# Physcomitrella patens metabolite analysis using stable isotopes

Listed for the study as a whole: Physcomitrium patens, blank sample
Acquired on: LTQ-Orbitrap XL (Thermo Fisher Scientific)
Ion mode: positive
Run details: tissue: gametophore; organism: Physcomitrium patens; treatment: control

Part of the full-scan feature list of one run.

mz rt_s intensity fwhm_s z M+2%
361.078 409 5.4e4 12 2 -
613.162 409 5.2e4 10 2 -
882.194 409 5.1e4 14 1 -
927.259 409 4.8e4 14 - -
434.118 409 3.8e4 12 - -
720.141 409 3.7e4 12 - -
571.235 409 3.6e4 10 - -
765.206 409 3.5e4 21 - -
276.970 409 2.5e4 14 - -
851.264 409 2.4e4 12 - -
158.961 409 2.3e4 16 - -
1017.367 409 2.3e4 12 - -
374.166 411 1.2e5 13 - -
296.134 411 1.1e5 9 - -
232.980 411 9.8e4 16 - -
372.545 411 9.0e4 13 - -
744.083 411 7.1e4 15 - -
186.956 411 5.7e4 21 - -
141.959 411 5.0e4 18 - -
224.059 411 4.2e4 15 - -
130.602 411 3.1e4 9 - -
198.089 414 1.4e5 9 - -
239.575 414 9.1e4 9 - -
222.097 414 6.3e4 15 - -
238.621 414 4.5e4 9 - -
212.113 414 3.6e4 15 - -
208.592 416 1.8e5 8 - -
130.050 416 1.4e5 12 - -
232.129 416 9.5e4 8 - -
1045.381 416 9.1e4 7 1 -
152.584 416 6.0e4 13 - -
1207.434 416 5.8e4 11 1 -
175.119 416 5.7e4 13 - -
1000.350 416 4.7e4 7 2 -
258.108 416 3.3e4 13 - -
230.113 416 3.1e4 7 - -
918.822 416 3.1e4 9 - -
543.204 416 2.6e4 8 - -
249.108 418 1.3e5 6 - -
344.155 418 5.7e4 10 - -
991.835 418 5.2e4 8 - -
281.135 418 4.7e4 10 - -
118.122 418 3.8e4 10 - -
909.816 418 3.5e4 10 - -
309.129 418 3.0e4 8 - -
492.193 418 2.8e4 14 - -
188.630 418 2.6e4 19 - -
268.086 419 1.8e5 8 - -
566.165 419 1.7e5 6 - -
295.156 419 1.6e5 12 - -
663.198 419 1.6e5 8 1 -
167.093 419 1.5e5 6 - -
386.067 419 1.5e5 6 - -
1135.378 419 1.5e5 8 1 -
203.103 419 1.4e5 8 - -
276.155 419 1.3e5 6 - -
359.677 419 1.3e5 8 - -
276.119 419 1.2e5 8 - -
418.134 419 1.2e5 8 - -
275.070 419 1.1e5 6 - -
397.128 419 1.0e5 6 - -
217.129 419 1.0e5 8 - -
205.118 419 1.0e5 8 - -
520.189 419 9.6e4 6 - -
825.251 419 9.5e4 8 1 -
691.289 419 9.5e4 6 - -
244.093 419 9.3e4 10 - -
197.107 419 9.3e4 10 - -
680.224 419 8.9e4 8 1 -
330.139 419 8.2e4 8 - -
1332.468 419 8.1e4 8 - -
149.100 419 8.0e4 8 - -
295.102 419 7.3e4 8 - -
856.256 419 7.1e4 8 - -
244.129 419 6.0e4 6 - -
326.149 419 5.4e4 10 - -
274.151 419 5.3e4 6 - -
1002.201 419 5.3e4 6 - -
217.604 419 5.2e4 8 - -
684.234 419 5.2e4 12 - -
384.150 419 5.0e4 14 - -
333.064 419 4.7e4 8 - -
379.117 419 4.5e4 6 - -
493.178 419 4.5e4 8 - -
392.130 419 4.0e4 6 - -
860.288 419 3.8e4 6 - -
297.192 419 3.4e4 6 - -
197.721 419 3.1e4 16 - -
188.627 419 3.1e4 16 - -
578.253 419 3.0e4 8 - -
188.632 419 3.0e4 21 - -
988.307 419 2.8e4 6 - -
310.150 419 2.7e4 22 - -
188.615 419 2.5e4 14 - -
334.161 419 2.5e4 10 - -
188.625 419 2.5e4 16 - -
188.635 419 2.4e4 24 - -
222.061 419 2.3e4 12 - -
383.112 419 2.3e4 10 - -
188.641 419 2.3e4 19 - -
188.638 419 2.2e4 19 - -
188.619 419 2.2e4 14 - -
266.123 419 2.1e4 8 - -
578.206 419 2.1e4 8 - -
188.644 419 2.1e4 19 - -
188.612 419 2.1e4 19 - -
188.608 419 2.0e4 19 - -
377.048 421 1.9e5 10 - -
434.188 421 1.3e5 10 - -
238.092 421 1.1e5 10 - -
174.076 421 9.7e4 8 - -
344.134 421 7.3e4 8 - -
162.076 421 6.6e4 8 - -
698.235 421 5.3e4 12 - -
177.035 421 5.0e4 6 - -
221.066 421 4.7e4 6 - -
382.134 421 4.1e4 8 - -
203.055 421 3.8e4 8 - -
842.277 421 3.4e4 8 - -
364.065 421 3.0e4 6 - -
367.117 423 7.6e4 8 - -
135.029 423 7.4e4 9 - -
346.125 423 7.2e4 8 - -
660.047 423 5.9e4 8 - -
746.249 423 5.5e4 8 - -
663.247 423 4.4e4 10 - -
148.060 423 4.1e4 22 - -
303.130 423 4.1e4 10 - -
378.151 423 3.8e4 8 - -
290.135 423 2.4e4 8 - -
479.127 423 2.4e4 9 - -
308.081 425 1.6e5 10 2 -
152.055 425 5.3e4 21 - -
338.145 425 5.3e4 7 - -
618.224 425 5.1e4 9 - -
478.142 425 4.8e4 17 - -
233.113 425 4.5e4 13 - -
420.173 425 4.2e4 11 - -
186.040 425 4.1e4 9 - -
508.363 425 3.8e4 9 - -
306.075 425 2.9e4 42 - -
120.090 425 2.9e4 9 - -
330.060 425 2.8e4 9 - -
354.140 425 2.7e4 7 - -
319.966 425 2.7e4 11 - -
427.030 425 2.3e4 9 - -
252.108 425 2.2e4 7 - -
428.037 425 2.2e4 26 - -
349.135 425 2.2e4 9 - -
118.088 428 9.2e4 13 - -
342.139 428 8.6e4 13 - -
233.946 428 8.3e4 23 - -
263.087 428 6.0e4 13 - -
175.108 428 4.7e4 14 - -
237.019 428 3.2e4 35 - -
313.143 428 3.1e4 11 - -
277.972 428 2.2e4 18 - -
118.078 428 1.9e4 7 - -
172.977 430 7.7e4 51 - -
154.002 430 6.9e4 21 - -
578.230 430 6.6e4 16 1 -
203.139 430 5.4e4 9 - -
180.127 430 4.3e4 9 - -
274.972 430 3.6e4 18 - -
530.057 430 2.4e4 35 - -
259.140 430 2.2e4 12 - -
220.118 432 6.1e4 12 - -
118.084 432 5.4e4 14 - -
291.020 432 3.9e4 31 - -
128.018 432 3.0e4 66 - -
187.135 432 2.5e4 10 - -
322.970 435 1.6e5 45 1 11
381.079 435 4.6e4 37 1 -
381.096 435 3.1e4 12 - -
211.019 435 2.0e4 27 - -
371.316 437 3.8e4 541 - -
391.284 439 1.8e5 846 1 -
171.149 439 1.3e5 29 1 -
119.107 439 7.4e4 61 - -
172.060 439 4.5e4 13 - -
531.065 439 3.3e4 30 1 -
309.075 439 2.4e4 13 - -
190.071 439 2.0e4 15 - -
219.538 439 2.0e4 23 - -
314.145 442 1.7e5 28 1 -
182.985 442 9.5e4 22 - -
279.159 442 3.0e4 431 1 -
229.155 442 2.3e4 16 - -
297.118 442 2.3e4 26 - -
163.133 445 6.9e4 248 - -
135.065 445 3.2e4 28 - -
241.050 445 3.1e4 34 - -
446.150 447 2.2e4 52 1 -
141.959 450 8.9e4 33 - -
249.206 450 2.3e4 221 - -
251.016 453 3.1e4 66 - -
136.004 453 2.8e4 64 - -
279.970 455 4.5e4 69 - -
195.088 460 9.8e4 110 1 -
276.970 460 3.6e4 39 - -
277.936 463 3.0e4 70 - -
274.176 463 2.6e4 34 1 -
182.985 466 9.6e4 31 1 -
158.003 468 7.3e4 59 1 -
256.129 474 6.8e4 33 1 -
170.081 476 4.9e4 31 - -
204.992 476 4.6e4 73 - -
171.149 484 1.1e5 43 - -
321.058 486 3.0e4 46 1 -
121.050 486 2.9e4 46 - -
433.204 486 2.8e4 25 1 -
328.160 489 1.2e5 46 1 -
150.058 491 9.7e4 20 - -
684.256 491 4.4e4 20 1 6
277.103 494 3.8e4 33 1 -
283.102 494 3.4e4 49 1 -
487.166 494 1.9e4 18 1 -
186.956 496 1.5e5 20 1 -
158.003 499 7.6e4 18 - -
292.133 499 3.9e4 31 1 -
396.035 499 3.5e4 10 - -
182.985 501 1.1e5 31 - -
158.961 501 8.2e4 29 - -
111.020 501 3.6e4 13 - -
227.983 501 3.6e4 13 - -
184.986 501 3.6e4 10 - -
233.980 501 2.8e4 13 - -
199.988 501 2.4e4 13 - -
356.119 504 4.6e4 31 1 -
177.039 504 2.8e4 26 - -
141.959 509 1.1e5 11 - -
846.309 512 6.9e4 29 1 9
829.282 512 6.5e4 26 1 7
158.003 514 8.1e4 29 - -
405.162 517 4.6e4 21 1 -
649.219 520 4.9e4 21 1 6
182.985 530 1.1e5 50 1 -
171.149 533 1.1e5 63 - -
256.066 538 4.0e4 50 - -
193.034 546 8.4e4 26 1 -
175.024 546 5.9e4 26 1 -
287.980 546 3.7e4 26 1 6
337.975 546 3.2e4 26 1 -
358.134 551 3.0e4 32 1 -
535.188 551 2.2e4 39 1 -
107.070 554 6.3e4 29 - -
124.097 554 4.5e4 24 - -
110.020 559 2.0e4 99 - -
283.263 562 4.8e4 450 - -
186.956 564 1.5e5 19 - -
119.107 567 6.3e4 74 - -
829.282 570 2.0e4 16 - -
667.229 572 3.0e4 33 1 -
129.127 575 2.0e4 292 - -
153.127 578 4.0e4 278 - -
209.964 580 1.5e5 11 - -
191.954 580 1.3e5 11 - -
141.959 580 1.3e5 11 - -
279.004 580 1.2e5 13 - -
184.986 580 8.5e4 11 - -
163.940 580 5.5e4 11 - -
227.983 580 5.5e4 11 - -
233.980 580 5.2e4 11 1 -
230.985 580 5.0e4 11 - -
111.020 580 5.0e4 11 - -
237.977 580 4.3e4 11 - -
199.988 580 3.9e4 11 - -
219.948 580 3.8e4 11 - -
260.975 580 3.3e4 11 - -
265.972 580 3.1e4 13 - -
135.945 580 2.7e4 11 - -
250.991 580 2.6e4 11 - -
133.086 580 2.2e4 234 - -
112.018 580 2.0e4 11 - -
1008.362 583 1.0e5 15 1 13
179.070 583 2.8e4 290 - -
523.131 583 2.0e4 13 2 -
141.959 586 1.2e5 40 - -
991.335 586 1.2e5 20 1 12
146.092 586 5.2e4 10 - -
224.014 588 1.1e5 10 - -
238.092 588 9.7e4 10 - -
384.150 588 5.5e4 9 - -
224.128 588 3.0e4 10 - -
217.523 590 1.5e5 9 - -
576.159 590 1.4e5 6 - -
664.117 590 1.3e5 9 1 -
562.247 590 1.3e5 6 1 -
141.018 590 1.1e5 9 - -
829.282 590 1.0e5 9 1 -
1170.415 590 8.1e4 9 1 -
1315.441 590 8.0e4 9 1 -
305.146 590 7.7e4 6 - -
973.325 590 7.0e4 9 1 10
386.067 590 7.0e4 6 - -
811.271 590 6.9e4 17 1 7
377.048 590 4.7e4 9 - -
263.087 590 4.6e4 6 - -
392.004 590 4.3e4 9 - -
197.107 590 4.2e4 6 - -
649.219 590 4.0e4 12 1 -
1135.378 590 4.0e4 6 1 -
359.678 590 3.5e4 12 - -
303.130 590 3.5e4 6 - -
344.134 590 3.4e4 9 - -
361.074 590 3.3e4 9 - -
378.151 590 3.1e4 9 - -
209.536 590 2.9e4 9 - -
217.130 590 2.6e4 9 - -
397.128 590 2.5e4 9 - -
201.548 590 2.5e4 9 - -
285.119 590 2.4e4 9 - -
1332.468 590 2.4e4 9 1 -
220.118 590 2.3e4 9 - -
438.009 590 2.3e4 9 - -
133.032 590 2.3e4 6 - -
1477.494 590 2.3e4 9 1 -
604.157 590 2.2e4 9 - -
221.029 590 2.2e4 9 - -
487.166 590 2.1e4 12 - -
290.135 590 1.9e4 6 - -
382.134 590 1.9e4 9 - -
217.106 590 1.9e4 9 - -
363.050 590 1.9e4 9 - -
518.172 592 1.9e5 9 1 -
332.562 592 1.6e5 9 2 -
449.188 592 1.5e5 9 1 -
534.204 592 1.2e5 9 1 -
240.121 592 8.3e4 9 3 -
434.188 592 5.1e4 9 - -
367.117 592 4.7e4 9 - -
325.113 592 4.7e4 12 1 -
233.113 592 3.0e4 9 - -
663.198 592 2.7e4 9 - -
250.038 592 2.7e4 9 - -
680.224 592 2.6e4 11 - -
354.140 592 2.2e4 9 - -
131.034 592 2.2e4 11 - -
901.303 592 1.9e4 9 - -
364.065 592 1.9e4 9 - -
107.070 597 8.7e4 12 - -
691.289 600 1.9e4 12 1 -
193.034 602 1.9e5 7 1 -
175.024 602 1.4e5 7 1 -
130.050 602 4.2e4 12 - -
346.125 602 3.9e4 12 - -
174.149 602 2.6e4 20 - -
121.050 602 2.3e4 12 - -
310.996 602 2.1e4 10 - -
278.573 604 1.6e5 12 2 -
287.980 604 8.6e4 17 1 6
337.975 604 7.0e4 17 1 -
437.973 604 5.4e4 12 - -
230.990 604 4.3e4 12 - -
438.981 604 3.9e4 12 1 -
291.951 604 3.5e4 17 - -
215.016 604 3.4e4 15 - -
147.029 604 2.8e4 12 - -
262.998 604 2.8e4 17 - -
409.019 604 2.5e4 12 - -
242.982 604 2.3e4 17 - -
309.022 604 2.1e4 17 - -
256.129 607 1.1e5 12 1 -
152.128 607 2.6e4 15 - -
124.097 609 1.7e5 10 1 -
171.149 612 1.1e5 37 - -
141.959 612 9.5e4 10 - -
276.101 612 5.5e4 72 - -
420.020 620 2.2e4 13 - -
314.145 622 1.5e5 13 1 -
135.065 622 5.2e4 13 - -
297.118 622 2.6e4 13 - -
186.956 628 8.0e4 26 - -
158.003 628 7.9e4 37 - -
141.959 630 1.1e5 29 - -
182.985 630 1.1e5 26 - -
171.149 633 1.1e5 24 - -
170.081 638 7.1e4 16 1 -
202.180 641 1.7e5 16 1 -
186.956 644 1.4e5 30 1 -
111.020 644 2.9e4 29 - -
292.133 646 4.4e4 15 1 -
320.996 649 2.0e4 18 - -
133.515 649 2.0e4 15 - -
305.084 651 4.3e4 18 - -
321.058 651 3.3e4 15 1 8
259.092 651 2.2e4 13 - -
328.160 654 1.1e5 15 1 -
283.102 654 8.7e4 15 1 -
121.050 654 8.1e4 13 - -
103.039 654 1.9e4 15 - -
274.176 656 2.3e4 15 - -
388.181 667 2.5e4 15 1 -
613.159 669 9.4e4 20 1 7
279.004 671 1.3e5 14 - -
191.954 671 1.1e5 12 - -
308.081 671 9.7e4 17 2 -
233.980 671 6.3e4 12 1 -
230.985 671 5.5e4 14 - -
184.986 671 5.1e4 12 - -
